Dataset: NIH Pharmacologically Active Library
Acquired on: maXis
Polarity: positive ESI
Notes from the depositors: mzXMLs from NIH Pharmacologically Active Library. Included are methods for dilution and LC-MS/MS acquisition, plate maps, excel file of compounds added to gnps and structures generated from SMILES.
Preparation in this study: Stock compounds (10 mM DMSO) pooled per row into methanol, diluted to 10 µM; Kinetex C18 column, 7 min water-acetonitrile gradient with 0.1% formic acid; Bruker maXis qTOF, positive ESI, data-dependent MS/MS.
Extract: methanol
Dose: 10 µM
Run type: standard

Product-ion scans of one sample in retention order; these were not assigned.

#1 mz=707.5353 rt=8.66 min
122.0970 [100]
123.1001 [17]
324.1952 [11]
418.2517 [30]
474.3171 [29]
530.3764 [22]
592.3696 [11]
594.3926 [27]
705.4205 [11]
705.4954 [11]

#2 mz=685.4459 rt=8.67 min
122.0959 [79]
139.0767 [64]
144.0757 [68]
309.1221 [70]
341.0203 [69]
416.2252 [67]
530.3824 [85]
645.3643 [100]
648.3653 [65]
683.8725 [68]

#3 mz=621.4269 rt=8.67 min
158.9643 [50]
256.7733 [49]
313.2033 [53]
315.0639 [51]
363.1486 [51]
390.2542 [52]
463.2408 [54]
619.4088 [100]
619.4498 [62]
619.9058 [57]

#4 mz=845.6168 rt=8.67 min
233.0779 [53]
248.9467 [43]
279.0809 [100]
346.1677 [74]
679.4472 [44]
734.4610 [43]
785.6034 [44]
843.5647 [60]
843.6186 [81]
843.6835 [45]

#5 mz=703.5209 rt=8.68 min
106.0686 [24]
122.0970 [100]
184.1080 [29]
200.1136 [24]
260.1280 [29]
318.2124 [27]
367.1413 [34]
479.2602 [31]
591.3901 [85]
701.4478 [26]

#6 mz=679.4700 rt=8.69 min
94.0607 [17]
165.0490 [20]
229.8908 [17]
266.9861 [17]
484.3944 [18]
511.2990 [19]
538.3810 [19]
570.7125 [19]
677.1127 [19]
679.4611 [100]

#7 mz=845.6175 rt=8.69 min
187.0737 [67]
205.0840 [55]
233.0841 [51]
279.0861 [100]
449.2342 [49]
561.3442 [49]
785.5875 [57]
842.5368 [53]
843.5856 [74]
845.6168 [97]

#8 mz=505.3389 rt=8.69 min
117.9467 [22]
119.0886 [24]
120.0876 [23]
150.9990 [26]
230.9936 [23]
257.1945 [22]
266.1899 [21]
465.3766 [30]
503.3228 [57]
505.3366 [100]

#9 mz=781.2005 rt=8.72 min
122.0965 [90]
130.0004 [47]
214.0493 [45]
223.0601 [58]
281.0496 [100]
283.0378 [46]
299.0913 [45]
355.0724 [45]
357.0687 [57]
576.4096 [45]

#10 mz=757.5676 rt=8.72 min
163.0754 [21]
256.1262 [21]
302.1444 [33]
320.1476 [58]
431.2509 [41]
432.2436 [26]
492.6588 [26]
515.3770 [51]
533.3085 [21]
757.5587 [100]

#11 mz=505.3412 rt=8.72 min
135.0893 [79]
162.0921 [61]
171.0600 [66]
214.0202 [58]
234.1527 [87]
310.0662 [68]
387.2708 [61]
466.3232 [63]
503.3239 [100]
503.4062 [63]

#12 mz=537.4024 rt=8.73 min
97.0289 [10]
127.0399 [11]
137.0998 [11]
176.0175 [9]
263.0385 [10]
317.9479 [10]
349.1712 [11]
369.1890 [14]
404.7874 [10]
537.3950 [100]

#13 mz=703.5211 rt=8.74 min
270.1107 [37]
362.1964 [42]
479.2521 [46]
482.2627 [29]
537.3768 [27]
591.3802 [100]
607.3881 [36]
699.9993 [47]
701.4269 [49]
701.5059 [45]

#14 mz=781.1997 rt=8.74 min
122.1010 [60]
149.0443 [42]
283.0425 [47]
299.0563 [47]
341.0091 [39]
355.0758 [46]
357.0747 [49]
537.3952 [47]
778.5561 [43]
779.5027 [100]

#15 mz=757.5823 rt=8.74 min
251.1424 [40]
319.1331 [44]
320.1553 [62]
384.2210 [36]
404.2467 [68]
431.2527 [46]
432.2371 [45]
433.2362 [42]
515.3811 [100]
645.4319 [100]

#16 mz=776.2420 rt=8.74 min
223.0614 [70]
225.0399 [37]
281.0495 [55]
282.0525 [26]
285.0068 [35]
299.0597 [67]
355.0692 [100]
356.0716 [38]
359.0255 [28]
415.0456 [28]

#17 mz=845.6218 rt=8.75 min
205.0832 [47]
251.0830 [32]
279.0876 [67]
297.1009 [100]
305.1487 [36]
328.1500 [38]
539.4041 [33]
808.0071 [34]
843.5981 [78]
845.6099 [92]

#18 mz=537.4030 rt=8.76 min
104.9361 [2]
129.9893 [2]
143.0169 [2]
369.2068 [4]
372.2259 [2]
497.3628 [3]
529.8575 [2]
535.3464 [2]
535.4200 [3]
537.3964 [100]

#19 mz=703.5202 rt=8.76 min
260.1317 [5]
367.1407 [5]
479.2604 [12]
537.3823 [4]
591.3870 [21]
592.3864 [7]
659.4958 [4]
672.4286 [4]
701.7888 [4]
703.5131 [100]

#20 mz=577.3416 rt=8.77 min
168.9369 [35]
180.0982 [66]
188.9391 [31]
222.9483 [44]
240.9609 [100]
242.9581 [63]
411.1421 [46]
412.7567 [29]
575.4211 [72]
577.3452 [29]

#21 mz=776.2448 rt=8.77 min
109.0803 [74]
147.0744 [67]
149.0497 [65]
181.0524 [70]
191.0693 [70]
265.0670 [84]
357.0553 [63]
603.3948 [83]
694.4686 [100]
774.5014 [95]

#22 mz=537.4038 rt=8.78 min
266.2422 [17]
275.9120 [16]
330.8108 [17]
369.2079 [100]
370.2167 [16]
371.2113 [27]
496.5692 [16]
535.2997 [21]
535.3623 [23]
535.4413 [27]

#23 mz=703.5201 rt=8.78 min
349.1345 [4]
367.1335 [6]
479.2616 [8]
480.2747 [4]
591.3862 [22]
593.4016 [5]
594.3773 [4]
645.3628 [5]
690.7191 [4]
703.5105 [100]

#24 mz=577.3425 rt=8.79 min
161.1390 [22]
180.0977 [38]
240.9584 [100]
242.9563 [32]
294.1573 [27]
409.1512 [35]
411.1402 [39]
575.3719 [26]
575.4272 [25]
577.3458 [25]

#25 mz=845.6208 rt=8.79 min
163.0786 [19]
205.0923 [26]
279.0896 [71]
280.0926 [45]
297.0987 [22]
305.1472 [35]
417.2925 [19]
537.3533 [21]
843.6036 [70]
845.6089 [100]

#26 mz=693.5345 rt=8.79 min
181.0500 [10]
353.2236 [15]
411.2717 [26]
412.2774 [15]
639.2958 [12]
651.5030 [10]
653.3159 [19]
654.3174 [12]
655.3195 [11]
693.5242 [100]

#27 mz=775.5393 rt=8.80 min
221.0809 [13]
330.1306 [15]
512.2766 [11]
663.4025 [12]
664.4073 [11]
666.4199 [13]
772.4856 [12]
772.5927 [16]
773.4976 [11]
775.5391 [100]

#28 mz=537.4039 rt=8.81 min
145.0078 [32]
199.0941 [26]
200.2303 [30]
268.2066 [30]
369.2041 [100]
370.2082 [28]
440.9986 [28]
506.4761 [29]
535.2905 [28]
535.4021 [28]

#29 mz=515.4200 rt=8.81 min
89.0057 [20]
105.0007 [16]
115.0221 [39]
133.0281 [14]
143.0161 [100]
144.0203 [21]
145.0173 [11]
161.0284 [12]
513.4077 [21]
515.4127 [10]

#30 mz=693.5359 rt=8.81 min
331.1467 [8]
353.2293 [10]
411.2751 [30]
412.2737 [18]
637.2828 [8]
653.3152 [11]
656.4420 [8]
668.7889 [8]
691.4415 [8]
693.5257 [100]

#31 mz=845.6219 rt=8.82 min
215.0758 [26]
219.1700 [31]
279.0877 [60]
280.0935 [21]
302.1275 [23]
305.1456 [27]
649.4816 [26]
785.5848 [25]
843.6069 [64]
845.6119 [100]

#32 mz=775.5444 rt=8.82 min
106.9949 [54]
114.0942 [54]
161.0602 [74]
195.0039 [56]
220.1373 [58]
551.2786 [73]
552.2861 [58]
663.4001 [72]
663.4114 [100]
772.5353 [58]

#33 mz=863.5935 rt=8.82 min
201.0882 [59]
247.0954 [65]
261.1126 [38]
265.1042 [47]
287.0915 [82]
311.1160 [39]
691.4362 [50]
803.5702 [41]
861.5679 [86]
863.5886 [100]

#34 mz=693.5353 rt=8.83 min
113.0571 [34]
161.1093 [31]
253.1406 [30]
258.1111 [34]
271.2434 [32]
354.2412 [30]
369.2241 [54]
411.2706 [100]
642.9178 [30]
691.4631 [32]

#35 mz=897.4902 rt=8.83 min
107.0479 [69]
149.0598 [36]
163.1102 [50]
563.2238 [100]
564.2266 [33]
619.2928 [56]
620.2867 [47]
675.3468 [58]
711.2849 [29]
731.3817 [37]

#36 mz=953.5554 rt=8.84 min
107.0488 [36]
149.0583 [39]
163.1120 [62]
563.2252 [100]
564.2336 [42]
619.2933 [56]
620.2953 [34]
675.3533 [82]
731.4175 [59]
732.4129 [36]

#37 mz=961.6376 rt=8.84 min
285.1130 [29]
314.1708 [38]
331.1190 [34]
349.1295 [47]
898.6409 [26]
958.6533 [70]
959.6334 [56]
959.6530 [27]
959.6761 [41]
961.6257 [100]

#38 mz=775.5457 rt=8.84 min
64.9503 [57]
180.9974 [56]
274.1389 [55]
291.0907 [59]
567.3837 [56]
607.3381 [69]
663.4034 [100]
663.4187 [76]
664.4001 [68]
665.4221 [59]

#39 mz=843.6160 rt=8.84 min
107.0484 [90]
163.1120 [100]
219.1696 [60]
252.0999 [47]
305.1474 [62]
563.2338 [68]
619.2899 [70]
620.2908 [45]
784.5972 [51]
785.5707 [51]

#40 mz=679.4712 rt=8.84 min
120.0874 [67]
127.0448 [65]
153.0577 [59]
163.0821 [66]
166.1322 [73]
207.0621 [76]
209.0705 [75]
253.0614 [74]
393.2517 [64]
677.4326 [100]

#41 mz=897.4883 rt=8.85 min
107.0499 [63]
149.0597 [33]
163.1117 [85]
415.1699 [50]
457.1866 [35]
563.2227 [100]
564.2250 [48]
619.2859 [35]
620.2825 [45]
675.3498 [58]

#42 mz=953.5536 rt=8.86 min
107.0499 [49]
163.1112 [96]
312.1517 [25]
415.1668 [47]
563.2244 [100]
564.2305 [32]
619.2884 [46]
620.2838 [33]
675.3484 [46]
731.4109 [54]

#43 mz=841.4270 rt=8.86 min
107.0496 [100]
149.0599 [72]
163.1115 [87]
219.1750 [49]
279.0851 [55]
297.0995 [42]
563.2339 [93]
564.2344 [59]
619.2916 [60]
675.3456 [41]

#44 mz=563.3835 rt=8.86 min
109.1009 [12]
208.2021 [11]
215.1369 [12]
255.1520 [11]
284.1004 [11]
319.2632 [14]
401.2046 [13]
550.7900 [12]
561.3970 [19]
563.3774 [100]

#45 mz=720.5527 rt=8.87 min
252.1628 [99]
258.1492 [97]
262.1426 [100]
267.0831 [77]
278.1372 [100]
340.1895 [91]
346.2883 [77]
495.2624 [97]
496.2572 [76]
608.4080 [93]

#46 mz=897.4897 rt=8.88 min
107.0490 [26]
121.0638 [29]
163.1107 [79]
164.1137 [49]
415.1720 [37]
563.2231 [100]
564.2305 [29]
619.2912 [55]
620.2883 [44]
675.3503 [53]

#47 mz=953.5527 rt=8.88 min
149.0622 [34]
163.1118 [100]
563.2270 [66]
564.2280 [24]
619.2928 [46]
620.2928 [30]
675.3486 [45]
676.3498 [34]
731.4091 [35]
732.4205 [28]

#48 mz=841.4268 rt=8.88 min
107.0490 [100]
147.0793 [37]
163.1064 [58]
174.0718 [32]
219.1685 [57]
247.0966 [33]
279.0836 [59]
563.2227 [74]
564.2363 [38]
619.2821 [58]

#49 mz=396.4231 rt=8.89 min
99.0807 [11]
110.1009 [16]
200.1933 [14]
274.1251 [16]
300.8828 [12]
338.3524 [11]
340.3549 [18]
341.3580 [13]
394.2302 [13]
396.4196 [100]

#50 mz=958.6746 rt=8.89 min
211.1212 [63]
257.1156 [61]
259.1315 [63]
268.1018 [65]
285.1153 [76]
321.1335 [95]
349.1234 [60]
350.1281 [100]
564.2251 [69]
898.6248 [91]

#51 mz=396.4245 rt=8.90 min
97.8917 [16]
109.1030 [13]
124.8357 [16]
144.1303 [15]
197.1190 [14]
284.2914 [31]
302.2899 [13]
311.2099 [14]
340.3588 [35]
396.4188 [100]

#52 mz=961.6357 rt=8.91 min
296.1695 [28]
303.1214 [28]
304.1299 [28]
331.1219 [29]
349.1303 [65]
838.6152 [31]
901.5966 [31]
958.6557 [69]
959.6577 [38]
961.6216 [100]

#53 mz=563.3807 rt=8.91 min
107.0546 [11]
265.1901 [10]
387.1926 [12]
430.3799 [10]
500.7230 [16]
510.5150 [13]
540.2193 [11]
560.3763 [12]
561.3896 [21]
563.3739 [100]

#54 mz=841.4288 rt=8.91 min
136.8974 [40]
163.1138 [100]
232.1076 [41]
279.0827 [88]
297.0967 [49]
311.1186 [44]
563.2164 [88]
564.2322 [65]
619.2828 [75]
783.5876 [46]

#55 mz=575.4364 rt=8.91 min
168.9389 [38]
186.9463 [34]
240.9610 [78]
242.9612 [79]
343.9736 [30]
409.1529 [48]
463.3063 [45]
573.3947 [43]
573.4404 [51]
575.4280 [100]

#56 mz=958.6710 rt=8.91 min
164.1149 [56]
257.1211 [71]
313.1069 [53]
349.1281 [92]
350.1210 [63]
370.1756 [51]
404.1650 [47]
563.2194 [81]
898.6380 [100]
956.6452 [65]

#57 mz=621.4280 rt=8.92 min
168.9353 [25]
240.9590 [100]
241.9682 [25]
242.9556 [63]
409.1458 [58]
410.1492 [38]
577.3361 [78]
578.3312 [28]
579.3331 [33]
619.4037 [24]

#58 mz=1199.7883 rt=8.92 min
139.1163 [12]
539.3592 [12]
563.2274 [14]
619.2861 [14]
675.3690 [14]
730.2770 [17]
731.5594 [12]
939.6893 [16]
1156.5026 [12]
1199.7734 [100]

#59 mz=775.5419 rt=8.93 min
239.0976 [8]
265.0690 [9]
267.0794 [7]
268.0875 [8]
335.2119 [11]
551.2886 [8]
607.3433 [9]
663.4048 [19]
664.3724 [7]
775.5304 [100]

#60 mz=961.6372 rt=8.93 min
257.1150 [21]
285.1128 [32]
303.1229 [20]
331.1200 [27]
332.1821 [24]
349.1274 [43]
901.6024 [20]
958.6601 [38]
959.6583 [56]
961.6248 [100]

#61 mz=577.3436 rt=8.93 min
168.9372 [28]
186.9486 [35]
222.9421 [19]
240.9592 [100]
242.9524 [54]
409.1465 [45]
411.1540 [19]
463.3081 [19]
575.3986 [33]
575.4304 [32]

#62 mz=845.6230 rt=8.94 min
205.0861 [31]
215.0724 [31]
279.0843 [84]
280.0880 [24]
297.0957 [55]
417.2981 [25]
509.2216 [26]
622.3824 [26]
843.6022 [66]
845.6116 [100]

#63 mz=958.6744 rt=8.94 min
285.1081 [45]
303.1242 [49]
331.1183 [71]
349.1279 [100]
360.1726 [41]
406.1830 [43]
786.5225 [46]
899.6324 [49]
901.5919 [47]
956.6450 [46]

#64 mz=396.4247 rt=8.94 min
102.0910 [15]
114.0986 [16]
130.1615 [17]
251.1182 [18]
260.2388 [19]
263.1139 [17]
325.2805 [16]
336.1166 [19]
352.4008 [20]
396.4189 [100]

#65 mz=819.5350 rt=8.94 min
241.0766 [62]
259.0986 [79]
287.0957 [68]
305.1694 [72]
647.3553 [61]
757.5899 [59]
758.5454 [59]
759.5155 [71]
816.5676 [92]
817.5702 [100]

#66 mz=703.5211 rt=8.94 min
167.1832 [32]
259.9948 [36]
594.3970 [34]
645.3682 [76]
646.3619 [54]
648.9224 [33]
701.4290 [47]
701.4832 [42]
701.9625 [39]
703.5208 [100]

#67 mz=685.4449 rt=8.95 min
341.0243 [7]
415.9455 [7]
537.3979 [9]
592.9589 [10]
630.3694 [7]
650.9223 [6]
682.8118 [8]
683.4223 [13]
683.4904 [10]
685.4362 [100]

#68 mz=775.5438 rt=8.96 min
226.8322 [11]
249.0758 [11]
267.0900 [14]
335.2245 [15]
371.8903 [12]
551.2857 [23]
663.4016 [49]
664.4122 [21]
665.4396 [12]
775.5358 [100]

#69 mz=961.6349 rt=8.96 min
285.1163 [30]
303.1270 [60]
321.1317 [40]
331.1222 [35]
349.1316 [100]
901.5903 [34]
902.5869 [29]
958.6564 [91]
959.6589 [45]
961.6228 [90]

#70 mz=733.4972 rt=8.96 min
207.1049 [80]
279.0865 [81]
297.0966 [63]
353.1537 [49]
449.2121 [54]
561.3366 [100]
617.4112 [54]
621.3634 [70]
673.4727 [57]
731.5298 [54]

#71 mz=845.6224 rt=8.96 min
279.0817 [100]
292.1279 [32]
297.0920 [45]
561.3400 [36]
673.4677 [56]
674.4515 [41]
734.4857 [37]
783.5880 [33]
785.6223 [49]
843.5969 [50]

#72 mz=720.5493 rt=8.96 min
260.1288 [44]
278.1397 [90]
324.1454 [22]
436.2845 [24]
496.2882 [25]
497.2838 [69]
498.2715 [26]
548.4013 [27]
608.4169 [39]
720.5405 [100]

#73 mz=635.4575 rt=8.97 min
122.0960 [27]
124.0900 [27]
158.9702 [26]
249.1093 [27]
410.1868 [30]
523.3295 [29]
538.3952 [33]
554.8770 [30]
633.4469 [69]
635.4583 [100]

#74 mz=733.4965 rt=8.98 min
189.0919 [46]
207.0983 [48]
233.0846 [48]
235.0980 [62]
279.0844 [75]
449.2023 [50]
561.3391 [100]
673.4552 [68]
674.4760 [48]
730.5234 [76]

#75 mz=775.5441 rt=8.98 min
193.0815 [14]
203.0769 [12]
265.0744 [12]
267.0914 [14]
360.9414 [11]
663.4004 [14]
717.5410 [11]
719.4734 [16]
772.5464 [13]
775.5330 [100]

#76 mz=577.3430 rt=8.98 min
152.9424 [18]
170.9345 [29]
222.9443 [15]
237.9730 [16]
240.9608 [100]
242.9547 [31]
291.8458 [14]
409.1501 [14]
410.1550 [13]
411.1763 [15]

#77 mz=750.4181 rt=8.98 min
449.1161 [6]
507.1924 [6]
678.3173 [5]
693.3513 [15]
694.3521 [10]
695.3444 [21]
709.3793 [100]
710.3879 [41]
711.3828 [51]
712.3804 [22]

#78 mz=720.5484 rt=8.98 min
234.1523 [46]
278.1347 [90]
279.1449 [43]
436.2723 [44]
452.2960 [57]
496.2886 [90]
497.2855 [94]
498.2803 [90]
608.4088 [97]
720.5506 [100]

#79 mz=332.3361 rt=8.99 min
123.1165 [28]
128.0724 [25]
141.1264 [21]
223.1187 [23]
224.1426 [21]
240.2656 [100]
241.2737 [28]
248.1094 [31]
259.2289 [25]
267.1816 [22]

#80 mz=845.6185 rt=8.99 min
133.0618 [50]
143.0870 [49]
185.1180 [40]
205.0858 [48]
279.0880 [95]
297.0990 [56]
323.1573 [65]
541.3923 [38]
733.4920 [39]
843.6135 [100]

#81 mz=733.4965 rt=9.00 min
189.0916 [45]
207.0996 [43]
217.0854 [43]
233.0804 [47]
251.0951 [51]
279.0848 [48]
297.0991 [64]
561.3451 [46]
673.4630 [100]
731.5273 [44]

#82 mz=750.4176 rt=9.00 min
521.2231 [9]
631.4270 [12]
653.2991 [9]
693.3510 [27]
694.3445 [9]
695.3530 [9]
709.3780 [100]
710.3810 [50]
711.3771 [66]
712.3792 [24]

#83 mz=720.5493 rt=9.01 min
226.9530 [29]
278.1384 [48]
324.1389 [33]
436.2725 [29]
496.2870 [43]
497.2843 [100]
498.2810 [43]
551.3256 [33]
608.4074 [43]
609.4190 [40]

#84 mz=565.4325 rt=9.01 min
107.9980 [11]
158.9631 [16]
174.8821 [10]
226.9503 [11]
237.2271 [9]
307.2487 [9]
332.2164 [9]
533.5566 [9]
551.5434 [9]
563.3783 [100]

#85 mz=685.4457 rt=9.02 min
385.1338 [30]
439.2093 [36]
440.1945 [41]
441.2008 [30]
496.2693 [100]
497.2692 [42]
552.3111 [66]
553.3474 [35]

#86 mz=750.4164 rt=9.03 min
331.1479 [7]
521.2471 [8]
655.3138 [7]
685.4331 [13]
693.3521 [22]
695.3480 [12]
709.3818 [100]
710.3796 [59]
711.3802 [72]
712.3847 [29]

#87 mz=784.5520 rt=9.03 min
107.0722 [7]
118.0836 [4]
122.0964 [100]
123.0957 [12]
124.0862 [14]
226.9478 [6]
495.2667 [10]
608.3811 [7]
663.4661 [6]
781.5065 [4]

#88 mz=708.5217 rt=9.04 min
383.1433 [44]
439.1984 [34]
440.2019 [17]
495.2642 [100]
496.2675 [42]
551.3248 [56]
552.3369 [34]
607.3870 [57]
608.3910 [21]
663.4625 [37]

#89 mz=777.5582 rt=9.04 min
129.9869 [27]
239.0904 [46]
265.0671 [25]
267.0868 [50]
285.0980 [49]
335.2115 [25]
495.2713 [23]
607.3976 [23]
664.4193 [23]
775.5307 [100]

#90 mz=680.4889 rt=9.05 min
383.1393 [47]
439.2027 [84]
440.2065 [28]
495.2646 [100]
496.2681 [50]
551.3280 [72]
552.3263 [26]
607.3889 [47]
608.3948 [24]
663.4552 [14]

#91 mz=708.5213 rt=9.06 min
439.1999 [53]
440.2063 [25]
495.2632 [100]
496.2693 [33]
497.2675 [19]
551.3235 [77]
552.3265 [33]
607.3922 [47]
608.3893 [37]
663.4524 [21]

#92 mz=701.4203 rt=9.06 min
158.9615 [67]
179.1078 [32]
226.9507 [100]
325.1617 [26]
362.9261 [30]
383.9375 [27]
698.4174 [29]
698.4960 [29]
698.9619 [28]
701.4255 [91]

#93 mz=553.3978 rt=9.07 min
234.0163 [5]
263.1975 [13]
312.1768 [6]
313.1797 [100]
314.1828 [18]
315.1786 [8]
511.3979 [5]
550.6245 [8]
551.3497 [6]
551.6243 [7]

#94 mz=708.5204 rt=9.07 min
383.1366 [16]
439.2017 [52]
440.2047 [13]
495.2672 [100]
496.2718 [28]
551.3265 [44]
552.3290 [16]
607.3907 [35]
608.3923 [16]
663.4562 [21]

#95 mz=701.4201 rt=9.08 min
158.9664 [72]
226.9522 [83]
227.9551 [34]
254.1965 [35]
260.0270 [29]
311.3036 [32]
551.7023 [40]
670.3246 [32]
698.4702 [45]
701.4158 [100]

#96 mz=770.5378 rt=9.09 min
102.1393 [5]
108.0814 [100]
109.0779 [18]
158.9665 [9]
226.9482 [17]
307.0778 [8]
362.9193 [7]
685.4312 [6]
686.4277 [6]
746.4996 [6]

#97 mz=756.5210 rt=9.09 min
94.0655 [51]
215.0644 [11]
550.8192 [12]
647.4494 [18]
685.4366 [100]
686.4397 [94]
687.4354 [16]
712.3885 [37]
713.3805 [24]
753.4927 [11]

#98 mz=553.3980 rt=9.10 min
124.1143 [5]
184.8969 [5]
263.1978 [13]
298.3444 [6]
312.1736 [6]
313.1813 [100]
314.1810 [13]
315.1815 [9]
550.6208 [6]
551.3635 [5]

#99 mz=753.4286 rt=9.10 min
94.0649 [30]
685.4353 [100]
686.4426 [33]
693.3361 [27]
694.3485 [28]
695.3407 [17]
709.3795 [99]
710.3816 [58]
711.3783 [81]
712.3851 [48]

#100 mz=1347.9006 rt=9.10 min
685.4353 [100]
686.4396 [38]
687.4432 [12]
688.4462 [3]

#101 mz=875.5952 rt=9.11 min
213.1372 [100]
214.1248 [41]
214.1617 [84]
215.1245 [55]
217.1067 [86]
259.0976 [75]
305.1017 [63]
815.5651 [55]
872.6284 [85]
873.6230 [42]

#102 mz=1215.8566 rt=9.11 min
226.9532 [5]
263.1968 [6]
313.1820 [62]
314.1843 [15]
553.3895 [100]
554.3916 [44]
555.3889 [17]
557.4018 [5]
685.4407 [8]
686.4352 [7]

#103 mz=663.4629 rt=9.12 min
327.0772 [29]
383.1388 [63]
384.1406 [20]
439.2028 [73]
440.2038 [28]
495.2661 [100]
496.2692 [32]
551.3281 [45]
552.3322 [16]
607.3864 [10]

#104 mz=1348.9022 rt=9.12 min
685.4359 [100]
686.4390 [49]
687.4395 [15]
688.4473 [2]

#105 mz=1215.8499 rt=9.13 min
226.9534 [3]
263.1968 [6]
313.1802 [55]
314.1862 [9]
315.1818 [6]
553.3877 [100]
554.3948 [24]
555.3951 [9]
685.4333 [7]
686.4323 [5]

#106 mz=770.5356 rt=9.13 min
108.0809 [100]
109.0786 [20]
110.0742 [7]
158.9631 [10]
226.9532 [11]
363.2209 [11]
595.2679 [9]
686.4446 [9]
726.3489 [8]
767.5660 [8]

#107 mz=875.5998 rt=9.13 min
212.1456 [33]
213.1421 [49]
214.1540 [31]
215.1230 [43]
217.1041 [100]
305.0998 [50]
323.1097 [37]
686.4699 [37]
704.4583 [38]
873.6277 [41]

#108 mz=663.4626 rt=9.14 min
251.0464 [8]
327.0791 [53]
383.1420 [90]
384.1462 [23]
439.2046 [95]
440.2076 [27]
495.2657 [100]
496.2686 [36]
551.3273 [33]
552.3326 [17]

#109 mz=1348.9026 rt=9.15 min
685.4361 [100]
686.4379 [46]
687.4434 [13]
688.4471 [3]

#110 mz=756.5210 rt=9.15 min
94.0649 [83]
641.4407 [19]
685.4332 [100]
686.4352 [94]
687.4446 [32]
695.3602 [22]
696.3478 [23]
711.3810 [42]
712.3708 [43]
713.3834 [24]

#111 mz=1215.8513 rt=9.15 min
263.1974 [6]
313.1801 [45]
314.1801 [13]
315.1783 [6]
553.3864 [100]
554.3901 [28]
555.3970 [8]
685.4423 [22]
686.4288 [11]
701.4031 [7]

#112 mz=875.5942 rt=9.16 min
211.1256 [56]
213.1386 [55]
214.1592 [56]
215.1243 [66]
216.1329 [52]
217.1052 [100]
259.0937 [43]
305.1002 [50]
685.4319 [56]
875.5891 [100]

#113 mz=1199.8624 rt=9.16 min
265.9595 [7]
537.2532 [6]
537.3939 [100]
538.3917 [34]
538.5195 [5]
539.3910 [10]
685.4403 [42]
685.7581 [5]
686.4449 [21]
701.4062 [5]

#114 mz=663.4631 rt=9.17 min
327.0773 [29]
383.1407 [71]
384.1430 [13]
439.2038 [74]
440.2051 [20]
495.2652 [100]
496.2695 [31]
551.3286 [47]
552.3303 [15]
607.3918 [11]

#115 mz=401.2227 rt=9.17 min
98.9601 [66]
105.0747 [80]
147.1112 [64]
191.1449 [83]
231.0751 [100]
253.0996 [79]
262.0505 [73]
278.0744 [87]
291.0803 [64]
352.6758 [83]

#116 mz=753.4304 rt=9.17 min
685.4300 [100]
686.4400 [32]
692.4130 [13]
693.3450 [21]
695.3458 [15]
696.3376 [12]
709.3795 [49]
710.3847 [27]
711.3802 [46]
712.3786 [40]

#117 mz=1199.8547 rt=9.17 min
396.2295 [6]
535.3689 [6]
537.3926 [100]
538.3987 [24]
539.3990 [8]
685.4327 [69]
686.1120 [6]
686.4404 [39]
687.4271 [7]
688.4733 [6]

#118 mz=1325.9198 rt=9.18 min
362.9285 [21]
439.1945 [43]
495.2619 [89]
496.2634 [41]
551.3267 [73]
552.3334 [71]
607.3909 [85]
608.3917 [57]
663.4539 [100]
664.4503 [52]
